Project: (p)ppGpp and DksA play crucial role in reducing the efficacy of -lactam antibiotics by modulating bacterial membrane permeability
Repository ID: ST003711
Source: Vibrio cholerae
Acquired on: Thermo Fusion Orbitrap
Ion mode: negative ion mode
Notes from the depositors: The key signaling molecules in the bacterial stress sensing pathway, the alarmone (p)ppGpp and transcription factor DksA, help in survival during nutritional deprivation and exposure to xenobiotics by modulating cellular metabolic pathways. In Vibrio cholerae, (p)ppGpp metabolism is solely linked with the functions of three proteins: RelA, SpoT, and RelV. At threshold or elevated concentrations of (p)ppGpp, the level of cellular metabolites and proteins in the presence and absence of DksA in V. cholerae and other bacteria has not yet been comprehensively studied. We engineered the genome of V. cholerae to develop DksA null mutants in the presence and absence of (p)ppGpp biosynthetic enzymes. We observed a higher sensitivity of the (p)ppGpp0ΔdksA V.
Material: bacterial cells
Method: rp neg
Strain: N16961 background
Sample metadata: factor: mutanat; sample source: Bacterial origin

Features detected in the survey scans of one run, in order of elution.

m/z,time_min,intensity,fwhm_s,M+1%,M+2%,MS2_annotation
183.0662,6.07,8.3e4,18,10,-,C9H11O4-
101.0242,6.10,3.6e4,82,-,-,
344.1829,6.13,1.8e5,7,15,-,C15H26N3O6-
129.0556,6.16,1.8e5,7,6,-,
92.0068,6.19,1.2e5,571,-,-,
87.0086,6.19,7.2e4,58,-,-,
165.0192,6.25,5.8e4,9,-,-,
145.9307,6.31,6.0e4,96,-,-,
175.0611,6.31,3.5e4,7,-,-,
122.0246,6.34,5.2e4,32,-,-,
115.9205,6.49,7.0e4,28,-,-,
121.0293,6.52,5.2e4,11,-,-,
455.0976,6.60,4.3e5,7,18,-,flavin mononucleotide; C17H21N4O9P [M-H]-
130.9440,6.60,4.2e4,41,-,-,
523.0851,6.60,3.5e4,5,-,-,
243.1716,6.75,4.0e4,7,-,-,
159.0662,6.75,3.7e4,11,-,-,
87.0086,6.78,6.5e4,138,-,-,
122.0246,6.87,4.8e4,144,-,-,
190.9284,7.02,5.7e4,199,-,-,
363.1200,7.02,3.5e4,5,-,-,
165.0192,7.08,3.6e4,11,-,-,
421.1368,7.14,7.4e4,7,-,-,C18H21N4O8-
375.1312,7.14,3.5e4,7,-,-,
207.0122,7.17,5.4e4,9,11,-,
401.2408,7.17,3.7e4,7,-,-,
191.9462,7.20,6.0e4,174,-,-,
93.0077,7.20,5.2e4,245,-,-,
358.1986,7.22,8.9e4,9,16,-,C16H28N3O6-
444.2466,7.25,3.8e4,5,-,-,
131.0712,7.28,8.1e4,11,-,-,
191.9462,7.46,6.3e4,126,-,-,
115.9205,7.49,9.4e4,53,-,-,
165.0556,7.55,1.1e5,7,-,-,3-phenyllactic acid; C9H10O3 [M-H]-
359.1251,7.58,3.5e4,5,-,-,
173.0818,7.79,2.0e5,7,9,-,
138.0195,7.82,4.2e4,9,-,-,
514.3248,7.82,4.2e4,5,-,-,
244.9855,7.84,1.0e5,30,6,-,
180.9893,7.87,6.3e4,34,-,-,
146.9658,7.90,1.5e6,335,-,-,
171.0662,7.90,1.4e5,7,-,-,
276.9918,8.08,1.5e5,51,7,-,C6H4F6NaO4-
115.9205,8.08,1.1e5,34,-,-,
174.9560,8.11,3.2e5,346,-,-,
291.0075,8.11,1.1e5,60,-,-,
485.2044,8.11,3.7e4,9,-,-,
343.1400,8.14,1.9e5,9,16,-,C16H23O8-
261.1345,8.14,6.0e4,9,-,-,C12H21O6-
137.0243,8.17,4.0e5,7,-,-,
222.0021,8.17,1.3e5,7,-,-,
259.9339,8.17,3.6e4,229,-,-,
297.1345,8.20,7.0e4,9,15,-,
231.0062,8.20,5.5e4,21,-,-,
192.9894,8.20,4.7e4,62,-,-,
218.9862,8.23,4.7e4,18,-,-,
209.0795,8.35,1.0e5,7,-,-,C9H14NaO4-
241.0106,8.35,6.5e4,37,-,-,
262.9761,8.35,6.0e4,11,-,-,
277.0671,8.35,4.0e4,7,-,-,
187.0975,8.38,7.8e5,7,10,-,Azelaic acid; C9H16O4 [M-H]-
247.0012,8.38,1.4e5,20,7,-,
228.9906,8.38,9.7e4,21,-,-,
245.0018,8.41,7.0e4,28,-,-,
212.9956,8.41,5.3e4,30,-,-,
145.0869,8.41,5.0e4,7,-,-,
171.1026,8.41,4.3e4,9,-,-,
209.0043,8.41,4.0e4,36,-,-,
224.9957,8.47,3.5e4,39,-,-,
273.0169,8.50,4.6e4,83,-,-,
337.0293,8.50,4.5e4,57,-,-,
323.0137,8.55,9.5e4,62,9,15,
308.9980,8.58,2.1e5,34,10,-,C7H5F7NaO4-
279.0074,8.58,7.1e4,20,-,-,
306.9824,8.58,3.4e4,7,-,-,
230.9862,8.61,7.4e4,16,-,-,
351.0089,8.61,3.8e4,59,-,-,
294.9823,8.64,2.2e5,11,-,-,
232.9855,8.67,4.0e4,12,-,-,
223.0000,8.67,3.5e4,55,-,-,
119.9468,8.70,1.0e5,266,-,-,
262.9923,8.70,9.9e4,21,-,-,
242.9437,8.70,9.8e4,277,-,-,
355.0199,8.70,8.4e4,57,11,-,
336.9932,8.70,4.1e4,59,-,-,
197.9632,8.70,4.0e4,272,-,-,
264.9918,8.73,4.5e5,11,6,3,
305.0231,8.73,3.6e4,78,-,-,
296.9979,8.76,1.6e5,11,-,-,
341.0042,8.76,1.6e5,39,-,-,
201.1132,8.76,1.5e5,7,-,-,
309.1015,8.76,9.9e4,5,-,-,
310.9312,8.76,6.0e4,178,-,-,
238.9949,8.76,5.8e4,21,-,-,
368.9993,8.76,5.3e4,50,-,-,
327.9874,8.76,4.0e4,14,-,-,
310.9975,8.79,6.6e4,14,-,-,
248.9967,8.79,5.6e4,14,-,-,
246.9812,8.82,1.3e5,12,-,-,
358.9949,8.85,1.5e5,36,8,-,
373.0105,8.85,1.4e5,50,11,-,
387.0262,8.85,6.2e4,46,-,-,
312.9729,8.85,4.6e4,9,-,-,
354.9837,8.85,3.6e4,43,-,-,
386.9900,8.88,4.4e4,50,-,-,
129.9756,8.91,2.7e5,297,-,-,
326.9886,8.91,1.7e5,37,6,-,
268.9858,8.91,3.6e4,27,-,-,
405.0167,8.94,9.9e4,45,-,-,
281.0027,8.94,4.5e4,21,-,-,
385.0105,8.94,4.5e4,55,-,-,
418.9962,8.94,4.3e4,45,-,-,
401.0056,8.94,4.2e4,44,-,-,
391.0011,8.97,1.5e5,45,-,-,
253.1083,8.97,7.1e4,9,-,-,
333.9383,8.97,6.0e4,183,-,-,
378.9186,8.97,5.5e4,163,-,-,
329.0038,8.97,4.8e4,30,-,-,
300.9920,8.97,4.5e4,46,-,-,
104.9537,8.97,3.9e4,206,-,-,
166.0509,8.97,3.9e4,7,-,-,
362.9410,8.97,3.7e4,116,-,-,
433.0117,8.97,3.5e4,45,-,-,
306.9985,9.00,6.3e4,32,-,-,
265.9508,9.00,5.5e4,186,-,-,
361.0102,9.00,4.8e4,34,-,-,
401.9257,9.00,4.1e4,146,-,-,
356.9994,9.00,4.0e4,30,-,-,
283.0014,9.00,3.6e4,52,-,-,
251.0926,9.03,1.9e5,7,-,-,
344.9792,9.03,8.6e4,14,-,-,
306.9193,9.03,5.5e4,126,-,-,
353.0042,9.03,5.3e4,55,-,-,
256.9856,9.06,1.6e5,9,-,-,
259.0012,9.06,1.0e5,11,-,-,
280.9829,9.06,5.9e4,11,-,-,
320.9980,9.06,5.6e4,50,-,-,
343.0041,9.06,4.1e4,11,-,-,
376.9855,9.09,1.1e5,29,-,-,
215.1289,9.09,8.7e4,7,-,-,
305.0030,9.09,6.3e4,41,-,-,
452.9230,9.09,5.2e4,114,-,-,
403.0011,9.09,4.7e4,59,-,-,
278.9873,9.09,4.4e4,20,-,-,
389.0055,9.09,3.6e4,52,-,-,
356.9991,9.09,3.5e4,14,-,-,
423.0074,9.12,1.2e5,39,-,-,
455.0136,9.12,9.3e4,46,-,-,
382.9948,9.12,3.7e4,53,-,-,
332.9980,9.12,3.7e4,66,-,-,
284.9968,9.12,3.6e4,55,-,-,
282.9824,9.15,1.3e5,11,-,-,
379.0007,9.15,6.4e4,32,-,-,
328.9881,9.15,5.9e4,11,-,-,
238.9318,9.15,5.7e4,153,-,-,
346.9944,9.15,5.4e4,21,-,-,
294.9823,9.15,4.4e4,9,-,-,
419.0324,9.15,4.0e4,43,-,-,
451.0386,9.15,4.0e4,39,-,-,
500.9990,9.15,3.6e4,64,-,-,
314.9886,9.18,2.4e5,9,-,-,
440.9979,9.18,1.0e5,43,10,-,
487.0198,9.18,8.6e4,45,-,-,
469.0292,9.18,6.3e4,45,-,-,
437.0229,9.18,6.2e4,41,-,-,
226.9661,9.18,5.5e4,176,-,-,
374.9899,9.18,4.5e4,32,-,-,
451.0023,9.18,4.1e4,55,-,-,
274.9762,9.21,1.2e5,9,-,-,
408.9917,9.21,1.0e5,37,-,-,
360.9944,9.21,5.5e4,9,-,-,
325.0091,9.21,4.9e4,29,-,-,
313.1196,9.21,4.5e4,7,-,-,
483.0085,9.21,4.5e4,55,-,-,
350.9886,9.21,4.2e4,59,-,-,
465.0179,9.21,3.8e4,59,-,-,
426.9824,9.21,3.8e4,39,-,-,
365.0041,9.21,3.5e4,55,-,-,
193.0870,9.24,6.9e5,7,-,-,C11H13O3-
370.9948,9.24,5.0e4,57,-,-,
240.9906,9.24,4.8e4,45,-,-,
501.0354,9.24,4.4e4,41,-,-,
324.9890,9.24,4.3e4,32,-,-,
253.1447,9.27,4.6e5,7,-,-,
207.1027,9.27,2.1e5,7,-,-,
251.0926,9.27,2.1e5,7,-,-,
298.9934,9.27,4.5e4,14,-,-,
318.9824,9.27,4.2e4,55,-,-,
338.9886,9.30,5.8e4,34,-,-,
473.0041,9.33,9.5e4,45,-,-,
519.0260,9.33,6.1e4,43,-,-,
435.0073,9.33,4.9e4,48,-,-,
417.0168,9.33,3.7e4,55,-,-,
449.0230,9.33,3.5e4,52,-,-,
316.9480,9.36,1.5e5,126,-,-,
102.9566,9.36,1.1e5,291,-,-,
505.0105,9.36,8.9e4,43,-,-,
384.9355,9.36,8.2e4,119,-,-,
322.9936,9.36,7.2e4,43,-,-,
537.0168,9.36,6.5e4,46,-,-,
